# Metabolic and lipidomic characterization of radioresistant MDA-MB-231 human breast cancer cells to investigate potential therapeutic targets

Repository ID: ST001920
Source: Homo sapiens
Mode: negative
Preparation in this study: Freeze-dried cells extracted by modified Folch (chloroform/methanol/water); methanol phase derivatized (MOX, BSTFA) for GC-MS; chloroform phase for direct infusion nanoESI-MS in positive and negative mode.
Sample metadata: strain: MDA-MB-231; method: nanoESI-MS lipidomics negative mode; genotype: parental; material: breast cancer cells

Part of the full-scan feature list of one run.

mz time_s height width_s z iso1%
593.6 48 4.7e3 1 - -
615.2 48 3.3e3 6 - -
811.3 48 2.9e3 6 - -
507.2 48 2.8e3 3 - -
1032.6 48 2.5e3 1 - -
872.4 48 2.5e3 5 - -
761.4 48 6.2e3 3 - -
560.1 48 6.1e3 7 - -
818.6 48 5.0e3 1 - -
593.2 48 3.2e3 4 - -
566.7 48 5.2e3 7 - -
578.0 48 5.1e3 5 - -
510.2 48 4.1e3 14 - -
580.1 48 3.7e3 5 - -
612.1 49 4.8e3 3 - -
556.8 49 4.8e3 6 - -
611.7 49 4.0e3 3 - -
1040.7 49 3.2e3 4 - -
634.5 49 2.6e3 9 - -
766.6 49 2.5e3 4 - -
722.7 49 2.5e3 1 1 73
626.1 49 2.4e3 7 - -
761.7 49 4.3e3 3 - -
550.4 49 3.4e3 3 - -
630.8 49 3.3e3 3 - -
1040.0 49 2.7e3 6 - -
809.2 49 4.7e3 32 - -
783.9 49 4.4e3 9 - -
578.3 49 4.0e3 2 - -
606.2 49 3.3e3 6 - -
1065.0 49 3.0e3 4 - -
792.5 49 2.6e3 4 - -
1037.6 49 2.4e3 6 - -
861.6 49 5.0e3 4 - -
632.1 49 3.7e3 7 - -
762.4 49 2.9e3 5 1 54
846.5 49 2.4e3 7 - -
805.5 49 4.0e3 2 - -
613.6 49 3.7e3 8 - -
569.1 49 2.9e3 6 - -
